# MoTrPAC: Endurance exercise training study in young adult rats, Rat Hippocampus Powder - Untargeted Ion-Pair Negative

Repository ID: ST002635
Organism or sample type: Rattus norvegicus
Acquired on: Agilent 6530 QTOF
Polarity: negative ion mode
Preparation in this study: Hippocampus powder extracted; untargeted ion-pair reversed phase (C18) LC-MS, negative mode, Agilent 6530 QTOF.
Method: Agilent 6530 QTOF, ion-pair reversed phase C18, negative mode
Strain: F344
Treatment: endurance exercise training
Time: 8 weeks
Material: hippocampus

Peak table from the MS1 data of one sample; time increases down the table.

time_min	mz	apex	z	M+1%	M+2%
6.85	1062.184	4.6e3	1	61	26
6.85	998.145	4.4e3	1	52	-
6.85	1114.236	4.3e3	-	-	-
6.85	905.132	3.9e3	-	-	-
6.85	406.002	3.8e3	-	-	-
6.85	895.171	3.2e3	-	-	-
6.85	986.188	2.8e3	-	-	-
6.85	1190.252	1.9e3	-	-	-
6.85	666.074	1.9e3	-	-	-
6.85	1066.730	1.9e3	-	-	-
6.85	508.100	1.7e3	-	-	-
6.85	1178.765	1.6e3	2	108	-
6.85	967.208	1.6e3	-	-	-
6.85	1189.251	1.6e3	-	-	-
6.85	1183.261	1.6e3	-	-	-
6.85	1116.236	1.4e3	-	-	-
6.85	1180.260	1.2e3	-	-	-
6.87	1170.784	4.4e3	2	87	-
6.87	143.047	2.7e3	-	-	-
6.87	1133.763	2.7e3	2	91	-
6.87	920.244	2.6e3	-	-	-
6.87	288.066	2.2e3	-	-	-
6.87	1092.253	2.1e3	2	91	-
6.87	738.040	2.0e3	-	-	-
6.87	128.036	1.9e3	-	-	-
6.87	741.039	1.9e3	-	-	-
6.87	1181.771	1.9e3	2	114	-
6.87	739.041	1.6e3	1	73	-
6.87	1124.774	1.6e3	-	-	-
6.87	743.041	1.3e3	-	-	-
6.87	785.170	1.1e3	-	-	-
6.87	1144.753	1.0e3	2	138	-
6.88	498.104	4.0e3	-	-	-
6.88	1122.772	3.7e3	2	78	-
6.88	1040.201	3.5e3	1	38	-
6.88	254.079	2.6e3	-	-	-
6.88	1104.242	1.9e3	-	-	-
6.88	177.035	1.4e3	-	-	-
6.88	1095.766	1.3e3	2	79	-
6.88	406.049	1.1e3	-	-	-
6.90	129.020	1.7e3	-	-	-
6.90	160.008	1.7e3	-	-	-
6.90	1151.765	1.6e3	-	-	-
6.90	1153.228	1.6e3	-	-	-
6.90	1018.228	1.6e3	1	62	-
6.90	667.080	1.3e3	-	-	-
6.90	735.052	1.2e3	-	-	-
6.90	1133.213	1.2e3	-	-	-
6.92	166.019	3.8e3	-	-	-
6.92	191.020	3.2e3	-	-	-
6.92	1000.143	2.8e3	-	-	-
6.92	1140.772	2.8e3	1	101	-
6.92	1084.776	2.5e3	2	114	-
6.92	1130.280	2.4e3	1	43	-
6.92	1189.755	2.3e3	1	77	-
6.92	735.118	2.1e3	-	-	-
6.92	667.129	1.4e3	-	-	-
6.92	1142.262	1.4e3	-	-	-
6.92	1110.135	1.3e3	-	-	-
6.92	1085.196	1.2e3	-	-	-
6.92	197.057	1.2e3	-	-	-
6.92	1036.219	1.2e3	-	-	-
6.93	612.065	3.3e3	-	-	-
6.93	1037.198	3.0e3	1	44	-
6.93	1070.181	2.6e3	1	64	33
6.93	1054.217	2.2e3	1	80	63
6.93	473.988	1.8e3	-	-	-
6.93	805.141	1.7e3	-	-	-
6.93	1122.222	1.4e3	-	-	-
6.95	749.086	2.8e3	-	-	-
6.95	1188.193	2.5e3	-	-	-
6.95	178.884	1.6e3	-	-	-
6.95	316.098	1.6e3	-	-	-
6.95	935.112	1.3e3	-	-	-
6.95	628.031	1.2e3	-	-	-
6.95	1175.178	1.2e3	-	-	-
6.95	621.147	1.1e3	-	-	-
6.97	1031.989	4.6e3	-	-	-
6.97	897.075	4.5e3	1	35	-
6.97	1098.181	3.3e3	1	49	37
6.97	658.127	2.7e3	-	-	-
6.97	875.090	2.6e3	-	-	-
6.97	730.112	2.5e3	-	-	-
6.97	936.197	2.1e3	-	-	-
6.97	915.048	2.0e3	-	-	-
6.97	957.096	1.8e3	-	-	-
6.97	1009.066	1.7e3	-	-	-
6.97	861.076	1.5e3	-	-	-
6.97	617.182	1.5e3	-	-	-
6.97	304.981	1.3e3	-	-	-
6.97	1056.162	1.1e3	-	-	-
6.97	282.999	1.0e3	-	-	-
6.98	785.083	3.5e3	-	-	-
6.98	680.000	3.3e3	-	-	-
6.98	1092.167	2.7e3	1	54	55
6.98	448.112	2.4e3	-	-	-
6.98	753.182	2.3e3	-	-	-
6.98	244.960	2.1e3	-	-	-
6.98	746.041	1.9e3	-	-	-
6.98	629.114	1.9e3	-	-	-
6.98	979.083	1.8e3	-	-	-
6.98	1132.123	1.7e3	1	77	77
6.98	803.054	1.5e3	-	-	-
6.98	791.995	1.4e3	-	-	-
6.98	1059.171	1.2e3	-	-	-
6.98	665.984	1.1e3	-	-	-
6.98	1190.162	1.0e3	-	-	-
7.00	867.092	4.4e3	1	33	-
7.00	568.010	4.4e3	1	21	-
7.00	903.093	4.3e3	1	33	-
7.00	755.101	4.0e3	-	-	-
7.00	456.018	3.7e3	-	-	-
7.00	446.097	3.6e3	1	31	-
7.00	1001.070	2.9e3	-	-	-
7.00	819.994	2.8e3	-	-	-
7.00	791.098	2.5e3	-	-	-
7.00	919.057	2.2e3	-	-	-
7.00	634.047	1.9e3	-	-	-
7.00	883.061	1.9e3	-	-	-
7.00	560.010	1.8e3	-	-	-
7.00	361.996	1.8e3	-	-	-
7.00	1196.160	1.7e3	1	57	-
7.00	1114.146	1.6e3	-	-	-
7.00	695.089	1.6e3	-	-	-
7.00	937.030	1.6e3	1	87	66
7.00	611.145	1.5e3	-	-	-
7.00	222.978	1.4e3	-	-	-
7.00	963.111	1.4e3	-	-	-
7.00	475.987	1.3e3	-	-	-
7.00	995.051	1.3e3	-	-	-
7.00	1091.073	1.3e3	-	-	-
7.00	1097.118	1.3e3	-	-	-
7.00	1113.059	1.3e3	-	-	-
7.00	360.087	1.2e3	-	-	-
7.00	993.112	1.2e3	-	-	-
7.00	607.963	1.1e3	-	-	-
7.00	719.957	1.1e3	-	-	-
7.02	1015.091	3.5e3	1	41	-
7.02	865.161	3.4e3	1	41	-
7.02	538.025	3.2e3	-	-	-
7.02	701.986	2.4e3	-	-	-
7.02	1031.053	2.3e3	-	-	-
7.02	813.975	2.2e3	-	-	-
7.02	887.144	2.1e3	-	-	-
7.02	889.076	2.1e3	-	-	-
7.02	442.051	2.0e3	-	-	-
7.02	947.952	1.9e3	-	-	-
7.02	805.979	1.7e3	-	-	-
7.02	1037.069	1.6e3	-	-	-
7.02	1135.046	1.5e3	-	-	-
7.02	1149.066	1.5e3	-	-	-
7.02	835.960	1.5e3	-	-	-
7.02	807.059	1.4e3	-	-	-
7.02	1143.040	1.4e3	-	-	-
7.02	933.936	1.3e3	-	-	-
7.02	1032.992	1.2e3	-	-	-
7.02	1021.115	1.2e3	-	-	-
7.02	1053.039	1.1e3	-	-	-
7.02	925.083	1.1e3	-	-	-
7.02	732.023	1.0e3	-	-	-
7.02	522.057	1.0e3	-	-	-
7.03	110.986	3.5e3	-	-	-
7.03	589.992	3.3e3	-	-	-
7.03	708.004	2.6e3	-	-	-
7.03	672.003	2.4e3	-	-	-
7.03	596.011	2.3e3	-	-	-
7.03	1051.948	2.1e3	-	-	-
7.03	356.953	1.8e3	-	-	-
7.03	596.901	1.7e3	-	-	-
7.03	1129.027	1.6e3	-	-	-
7.03	692.056	1.5e3	1	68	-
7.03	953.975	1.4e3	-	-	-
7.03	498.057	1.3e3	-	-	-
7.03	416.975	1.3e3	-	-	-
7.03	984.003	1.3e3	-	-	-
7.03	350.040	1.2e3	-	-	-
7.03	931.997	1.2e3	-	-	-
7.03	866.001	1.1e3	-	-	-
7.03	1165.027	1.1e3	-	-	-
7.03	917.974	1.1e3	-	-	-
7.03	941.037	1.1e3	-	-	-
7.03	864.079	1.0e3	-	-	-
7.03	1081.929	1.0e3	-	-	-
7.05	550.113	3.2e3	-	-	-
7.05	210.911	3.0e3	-	-	-
7.05	341.004	2.0e3	-	-	-
7.05	378.934	2.0e3	-	-	-
7.05	804.047	1.9e3	1	78	-
7.05	490.931	1.8e3	-	-	-
7.05	693.986	1.5e3	-	-	-
7.05	618.885	1.5e3	-	-	-
7.05	723.969	1.5e3	-	-	-
7.05	624.910	1.5e3	-	-	-
7.05	841.981	1.3e3	-	-	-
7.05	553.994	1.1e3	-	-	-
7.05	506.899	1.1e3	-	-	-
7.05	401.026	9.9e2	-	-	-
7.07	96.970	2.2e3	-	-	-
7.07	572.093	1.9e3	-	-	-
7.07	608.957	1.3e3	-	-	-
7.07	826.030	1.2e3	-	-	-
7.08	474.981	1.9e3	-	-	-
7.08	1037.933	1.4e3	-	-	-
7.08	362.987	1.4e3	-	-	-
7.08	512.911	1.2e3	-	-	-
7.08	508.031	1.2e3	-	-	-
7.08	640.868	1.1e3	-	-	-
7.10	496.960	1.7e3	-	-	-
7.12	672.260	3.0e3	1	41	-
7.12	372.960	1.4e3	-	-	-
7.13	914.102	2.7e3	-	-	-
7.13	347.103	2.5e3	-	-	-
7.13	270.931	1.5e3	-	-	-
7.13	1050.008	1.1e3	-	-	-
7.13	1176.022	1.1e3	-	-	-
7.13	1028.027	1.0e3	-	-	-
7.15	1010.211	3.0e3	1	51	-
7.15	894.050	2.7e3	1	42	-
7.15	930.054	2.5e3	-	-	-
7.15	328.937	2.3e3	-	-	-
7.15	991.166	2.1e3	-	-	-
7.15	812.044	1.7e3	-	-	-
7.15	864.122	1.5e3	-	-	-
7.15	1048.077	1.2e3	-	-	-
7.15	1004.132	1.0e3	-	-	-
7.17	906.136	4.0e3	1	36	-
7.17	468.130	3.6e3	1	21	-
7.17	1086.134	1.7e3	1	54	-
7.17	908.075	1.7e3	-	-	-
7.17	700.076	1.7e3	-	-	-
7.17	832.098	1.7e3	-	-	-
7.17	856.098	1.7e3	-	-	-
7.17	962.596	1.4e3	-	-	-
7.17	603.050	1.3e3	-	-	-
7.18	698.079	4.4e3	-	-	-
7.18	1012.631	3.3e3	-	-	-
7.18	652.047	2.8e3	-	-	-
7.18	982.153	2.5e3	-	-	-
7.18	820.089	1.6e3	1	52	-
7.18	809.151	1.6e3	-	-	-
7.18	1131.234	1.1e3	-	-	-
7.20	576.031	3.8e3	1	25	47
7.20	809.157	1.3e3	-	-	-
7.22	601.078	3.1e3	2	46	-
7.22	818.058	2.3e3	-	-	-
7.22	951.607	1.4e3	-	-	-
7.22	319.044	1.3e3	-	-	-
7.22	408.014	1.3e3	-	-	-
7.22	1131.611	1.1e3	2	95	-
7.23	720.054	4.5e3	1	36	39
7.23	1015.639	3.6e3	2	85	-
7.23	638.025	3.1e3	-	-	-
7.23	1013.135	2.7e3	-	-	-
7.23	1064.627	1.7e3	1	65	-
7.23	612.070	1.6e3	2	72	-
7.23	983.155	1.3e3	-	-	-
7.23	699.082	1.3e3	-	-	-
7.23	1013.635	1.2e3	-	-	-
7.23	943.627	1.1e3	-	-	-
7.23	655.994	1.1e3	-	-	-
7.23	1023.622	1.1e3	-	-	-
7.23	196.895	1.0e3	-	-	-
7.23	1114.117	1.0e3	-	-	-
7.25	954.616	2.5e3	2	58	-
7.25	952.140	2.3e3	1	49	-
7.25	804.044	1.8e3	-	-	-
7.25	146.047	1.6e3	-	-	-
7.25	842.072	1.2e3	-	-	-
7.25	902.092	1.2e3	-	-	-
7.25	778.044	9.9e2	-	-	-
7.27	726.042	2.3e3	1	33	-
7.27	766.086	1.4e3	-	-	-
7.27	543.061	1.4e3	-	-	-
7.27	826.111	1.3e3	-	-	-
7.27	674.338	1.1e3	-	-	-
7.27	880.034	1.1e3	1	59	-
7.28	119.947	1.5e3	-	-	-
7.28	1078.083	1.2e3	-	-	-
7.28	1177.161	1.0e3	-	-	-
7.28	1155.184	1.0e3	-	-	-
7.30	1029.115	2.9e3	-	-	-
7.30	1023.102	2.7e3	1	45	-
7.30	508.108	2.4e3	-	-	-
7.30	358.947	2.1e3	-	-	-
7.30	629.128	1.7e3	-	-	-
7.30	1042.085	1.2e3	-	-	-
7.30	135.031	1.1e3	-	-	-
7.30	864.096	1.1e3	-	-	-
7.30	115.922	1.1e3	-	-	-
7.32	259.023	4.5e3	-	-	-
7.32	1105.108	3.0e3	1	50	-
7.32	1064.070	1.8e3	-	-	-
7.32	960.077	1.4e3	-	-	-
7.32	1141.103	1.3e3	-	-	-
7.32	404.047	1.2e3	-	-	-
7.32	1041.064	1.0e3	-	-	-
7.32	1092.110	9.9e2	-	-	-
7.32	234.976	9.8e2	-	-	-
7.33	519.052	3.8e3	-	-	-
7.33	604.055	3.0e3	1	32	-
7.33	1127.093	2.9e3	1	32	-
7.33	966.094	1.9e3	-	-	-
7.33	667.075	1.7e3	-	-	-
7.33	588.087	1.1e3	-	-	-
7.35	426.029	2.3e3	-	-	-
7.35	566.106	1.9e3	-	-	-
7.35	927.107	1.2e3	-	-	-
7.35	886.063	1.1e3	-	-	-
7.37	173.009	1.7e3	-	-	-
7.37	502.015	1.3e3	-	-	-
7.37	508.030	1.2e3	-	-	-
7.37	724.009	1.0e3	-	-	-
7.38	527.011	1.3e3	-	-	-
7.38	200.954	1.1e3	-	-	-
7.40	480.984	1.4e3	-	-	-
7.40	520.994	1.2e3	-	-	-
7.40	282.960	1.1e3	-	-	-
7.42	422.998	2.3e3	-	-	-
7.42	1037.932	1.3e3	-	-	-
7.43	587.005	2.0e3	-	-	-
7.43	381.010	1.6e3	-	-	-
7.43	1033.986	1.2e3	-	-	-
7.43	171.988	1.0e3	-	-	-
7.45	217.003	1.2e3	-	-	-
7.47	914.105	1.6e3	-	-	-
7.47	957.968	1.2e3	-	-	-
7.48	552.063	2.3e3	-	-	-
7.48	572.989	1.7e3	-	-	-
7.48	103.004	1.7e3	-	-	-
7.48	600.975	1.3e3	-	-	-
7.48	574.042	1.3e3	-	-	-
7.48	512.972	1.1e3	-	-	-
7.48	682.967	1.0e3	-	-	-
7.50	229.012	4.3e3	-	-	-
7.50	481.009	3.9e3	-	-	-
7.50	459.031	2.5e3	-	-	-
7.50	281.082	1.9e3	-	-	-
7.50	654.991	1.5e3	-	-	-
7.50	733.006	1.2e3	-	-	-
7.50	1024.009	1.0e3	-	-	-
7.50	565.989	1.0e3	-	-	-
7.52	490.991	1.5e3	-	-	-
7.52	423.005	1.5e3	-	-	-
7.52	606.997	1.4e3	-	-	-
7.52	601.107	1.1e3	-	-	-
7.52	536.098	1.0e3	-	-	-
7.53	350.110	2.0e3	-	-	-
7.53	484.084	1.7e3	-	-	-
7.53	580.127	1.6e3	-	-	-
7.53	115.921	1.2e3	-	-	-
7.53	1052.949	1.2e3	-	-	-
7.55	511.021	2.2e3	-	-	-
7.55	187.981	2.0e3	-	-	-
7.55	415.002	1.1e3	-	-	-
7.55	502.989	1.0e3	-	-	-
7.57	116.929	4.0e3	-	-	-
7.57	533.002	1.4e3	-	-	-
7.57	602.107	1.0e3	-	-	-
7.58	100.934	1.3e3	-	-	-
7.58	474.962	1.1e3	-	-	-
7.58	614.996	9.9e2	-	-	-
7.60	221.030	1.7e3	-	-	-
7.60	473.031	1.6e3	-	-	-
7.62	296.184	1.3e3	-	-	-
7.63	527.007	1.5e3	-	-	-
7.63	374.992	1.1e3	-	-	-
7.65	214.182	2.0e3	-	-	-
7.65	59.015	1.9e3	-	-	-
7.65	132.924	1.4e3	-	-	-
7.65	598.955	1.2e3	-	-	-
7.65	454.173	1.1e3	-	-	-
7.65	372.171	1.0e3	-	-	-
7.67	505.002	2.3e3	-	-	-
7.67	463.012	1.8e3	-	-	-
7.67	622.119	1.3e3	-	-	-
7.68	130.944	4.4e3	-	-	-
7.68	482.082	4.1e3	1	19	-
7.68	608.117	3.9e3	-	-	-
7.68	498.054	2.1e3	-	-	-
7.68	630.098	2.0e3	-	-	-
7.68	463.075	1.7e3	-	-	-
7.68	982.018	1.7e3	-	-	-
7.68	480.986	1.6e3	-	-	-
7.68	757.202	1.6e3	-	-	-
7.68	652.080	1.4e3	-	-	-
7.68	498.984	1.3e3	-	-	-
7.68	558.067	1.3e3	-	-	-
7.68	131.945	1.2e3	-	-	-
7.68	516.954	1.1e3	-	-	-
7.68	720.086	1.1e3	-	-	-
7.68	407.021	1.1e3	-	-	-
7.68	141.017	1.1e3	-	-	-
7.68	571.019	1.0e3	-	-	-
7.70	682.136	4.0e3	-	-	-
7.70	61.989	2.7e3	-	-	-
7.70	564.085	2.6e3	-	-	-
7.70	476.067	2.6e3	-	-	-
7.70	478.023	2.5e3	-	-	-
7.70	682.090	2.2e3	-	-	-
7.70	726.101	2.2e3	-	-	-
